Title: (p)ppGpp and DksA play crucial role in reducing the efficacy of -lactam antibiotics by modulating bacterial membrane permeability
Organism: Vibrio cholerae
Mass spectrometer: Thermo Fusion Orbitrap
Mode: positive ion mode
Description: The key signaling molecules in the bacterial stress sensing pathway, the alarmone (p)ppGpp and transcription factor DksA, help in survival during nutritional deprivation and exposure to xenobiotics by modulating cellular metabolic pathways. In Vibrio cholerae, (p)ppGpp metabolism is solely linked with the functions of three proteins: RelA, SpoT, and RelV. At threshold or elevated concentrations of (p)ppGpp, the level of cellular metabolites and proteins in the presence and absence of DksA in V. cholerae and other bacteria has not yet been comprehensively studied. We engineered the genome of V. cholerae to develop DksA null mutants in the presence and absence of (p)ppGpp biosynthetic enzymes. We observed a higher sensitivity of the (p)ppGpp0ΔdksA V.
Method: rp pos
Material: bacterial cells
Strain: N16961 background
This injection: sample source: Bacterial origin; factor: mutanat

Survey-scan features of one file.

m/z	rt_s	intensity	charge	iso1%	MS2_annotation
293.1910	329	5.2e4	2	31
231.1704	329	4.8e4	-	-
549.0782	332	1.8e5	2	42
728.2272	332	5.8e4	1	33
261.1309	332	3.2e4	-	-
298.0970	334	5.7e6	1	12	5'-methylthioadenosine, C11H15N5O3S [M+H]+
320.0789	334	9.4e4	-	-
136.0618	334	6.4e4	-	-
174.0220	339	4.7e4	-	-	C6H8NO3S+
296.1354	345	5.4e4	-	-
396.5440	346	7.0e4	-	-
316.2119	348	5.9e4	-	-
149.0122	348	5.5e4	-	-
231.1703	350	1.5e5	1	12	C11H23N2O3+
125.0390	350	5.8e4	-	-
263.1390	350	3.4e4	-	-
371.2168	352	8.5e4	3	38
786.1644	362	1.1e5	-	-
185.0808	362	4.1e4	-	-
207.0628	364	3.4e4	1	11
346.1973	366	2.6e5	1	17
305.1571	366	3.5e4	-	-
162.9914	368	3.3e4	-	-
162.9914	382	3.1e4	-	-
417.5494	387	9.6e4	2	26
265.1547	389	3.5e4	-	-
327.2015	394	3.2e4	-	-
457.1120	396	3.1e5	-	-	flavin mononucleotide, C17H21N4O9P [M+H]+
479.0940	396	8.1e4	-	-
349.1834	396	3.8e4	-	-
344.2280	396	3.4e4	-	-
245.1860	405	1.3e5	1	14
414.8971	407	1.6e5	3	69
348.2135	407	3.6e4	3	57
377.2242	410	4.0e4	3	69
238.0994	419	4.9e4	-	-	C13H16ClNO [M+H]+
388.2542	419	3.9e4	-	-
237.0793	419	3.2e4	-	-
162.9914	421	3.3e4	-	-
377.1457	428	1.7e5	-	-	Riboflavin, C17H20N4O6 [M+H]+
399.1276	428	4.8e4	-	-
332.2180	428	4.4e4	-	-
340.2595	428	4.0e4	-	-
362.2415	428	3.5e4	-	-
318.1813	432	3.1e4	-	-
360.2129	433	9.1e4	1	18	C16H30N3O6+
446.2609	435	4.5e4	-	-
437.2358	437	5.0e4	-	-
432.2804	437	4.8e4	-	-	C18H42NO10+
279.1704	437	3.5e4	-	-
162.9914	437	3.2e4	-	-
80.0496	446	6.0e4	-	-
239.0890	447	5.1e4	-	-
490.2694	449	4.2e4	-	-	C21H40N5O6S+
459.2801	449	3.9e4	-	-
87.0806	453	1.0e5	1	7
241.0683	455	1.7e5	-	-
236.1129	455	6.8e4	-	-
159.0652	455	6.4e4	-	-
162.9914	455	3.5e4	-	-
231.1703	458	7.1e4	-	-	C11H23N2O3+
127.0347	458	3.5e4	-	-
525.2882	460	5.8e4	-	-
182.1903	460	4.1e4	-	-
360.2131	465	3.7e4	1	15
197.0784	467	4.6e4	-	-
569.3136	467	4.5e4	-	-
564.3591	467	4.0e4	1	23
547.3325	467	3.9e4	-	-
111.0806	469	9.4e4	1	9	C7H11O+
475.3256	469	5.2e4	-	-
453.3435	469	4.5e4	-	-
199.0941	471	8.8e4	1	10
344.2545	472	4.5e4	-	-
175.0358	474	5.0e4	-	-	C6H11N2S2+
197.0178	474	4.7e4	-	-
633.1792	476	4.7e4	-	-
558.8023	478	7.6e4	-	-
611.1972	478	6.3e4	1	30
487.2188	485	6.5e5	1	23	C24H31N4O7+
218.2114	486	5.0e4	-	-
321.1309	488	1.0e5	1	15
693.3676	488	5.1e4	3	115
167.1043	488	4.4e4	-	-
441.3073	488	3.1e4	-	-
142.1227	492	6.4e4	1	9
304.2483	494	9.4e4	1	21	C16H34NO4+
185.1150	495	8.6e5	1	9
163.1330	495	3.5e5	1	11
593.3659	495	8.9e4	1	28
103.0755	495	8.3e4	-	-
107.0704	495	5.9e4	-	-
89.0599	495	3.7e4	-	-
223.1305	497	1.4e5	1	10
191.1043	497	3.6e4	-	-
123.1169	497	3.3e4	-	-
151.1118	497	3.1e4	-	-
211.0941	501	1.8e5	-	-
217.1434	501	3.8e4	-	-	C11H21O4+
469.2771	501	3.2e4	-	-
171.1492	502	4.0e4	-	-
116.9860	504	2.8e5	-	-
265.0696	504	8.4e4	-	-
243.0877	504	6.1e4	-	-
227.1253	504	4.5e4	-	-
217.0471	506	1.1e5	-	-
163.0390	506	5.5e4	-	-
306.2639	506	5.0e4	1	24
197.0784	508	5.3e4	-	-
150.9689	510	1.0e5	-	-
163.0754	510	4.6e4	-	-
185.0573	510	3.1e4	-	-
239.1983	511	6.7e5	-	-
107.9669	511	3.1e4	-	-
83.0857	513	5.2e4	-	-
997.1691	513	3.7e4	-	-
132.9583	517	2.4e5	1	3
164.9845	517	1.0e5	-	-
240.2015	517	1.0e5	-	-
118.9791	517	7.6e4	-	-
301.1687	517	4.2e4	-	-
317.1411	517	3.6e4	1	16
213.1098	522	5.3e6	1	10
191.1279	522	1.8e6	1	11
73.0286	522	3.7e5	-	-
208.1544	522	3.1e5	-	-	C9H22NO4+
423.2353	522	1.5e5	-	-
135.0652	522	1.0e5	-	-
275.0802	522	9.6e4	-	-
229.0837	522	6.6e4	-	-
259.1027	522	3.8e4	-	-
101.0962	522	3.3e4	-	-
211.1330	524	1.0e6	1	13	C12H19O3+
233.1149	524	7.4e5	1	13	C12H18NaO3+
271.0941	525	1.0e5	1	15
249.1123	525	6.0e4	-	-
225.1097	525	3.4e4	-	-
257.1359	527	8.0e4	-	-
235.1541	527	3.1e4	-	-
80.0496	531	7.7e4	-	-
117.0911	533	1.2e5	-	-
237.1097	533	5.6e4	-	-
246.2428	533	3.7e4	-	-
219.0992	533	3.5e4	-	-
304.2483	534	5.9e4	-	-
211.1693	534	3.8e4	-	-
297.2400	536	3.7e5	1	19	C16H34NaO3+
227.1254	536	8.8e4	-	-
233.1512	536	8.3e4	1	15
750.1883	536	6.4e4	-	-
306.2639	536	5.1e4	-	-
214.1802	536	3.4e4	-	-
193.1587	538	8.4e4	-	-
431.1889	538	3.2e4	-	-
441.2977	540	3.4e4	-	-
301.1411	541	4.2e4	-	-
211.1329	543	5.5e4	-	-	C12H19O3+
351.2490	545	6.0e4	-	-
215.1254	545	6.0e4	-	-
121.0860	545	5.8e4	-	-
306.2639	545	4.4e4	-	-
239.1252	545	3.4e4	-	-
193.1587	547	1.2e5	1	13	C13H21O+
233.1512	547	1.0e5	-	-
157.0836	547	3.5e4	-	-
245.0786	549	7.1e5	1	14
223.0965	549	2.1e5	-	-
177.0547	549	2.0e5	-	-
149.0234	549	7.1e4	-	-
97.1013	549	4.8e4	-	-
163.0390	549	3.1e4	-	-
441.1521	550	3.9e4	1	26
274.2014	552	9.3e5	-	-	C14H28NO4+
268.1544	552	3.1e5	1	17
273.1098	552	2.7e5	1	15
213.1461	552	9.7e4	-	-
191.1067	552	5.6e4	-	-
283.1542	552	4.4e4	-	-
213.0887	552	3.9e4	-	-
315.1340	552	3.3e4	-	-
282.2040	554	6.3e5	1	14
331.2227	554	4.1e5	1	17	C16H31N2O5+
301.1046	554	8.1e4	-	-
197.1536	554	3.2e4	-	-
228.1959	556	8.4e5	1	13	C13H26NO2+
277.1410	556	5.0e5	1	16	C14H22NaO4+
255.1590	556	4.9e5	1	14	C14H23O4+
162.0761	556	2.8e5	-	-	C6H12NO4+
272.1856	556	2.1e5	-	-	C14H26NO4+
250.1777	556	1.6e5	-	-
219.1355	556	3.5e4	-	-
158.1540	557	5.6e5	-	-	C9H20NO+
180.1359	557	1.3e5	-	-
193.1199	557	1.3e5	-	-
247.1304	557	1.0e5	-	-
171.1380	557	9.5e4	1	13
242.1751	557	3.8e4	-	-
279.0934	557	3.4e4	-	-
253.0835	557	3.1e4	-	-
409.1624	559	1.3e6	-	-
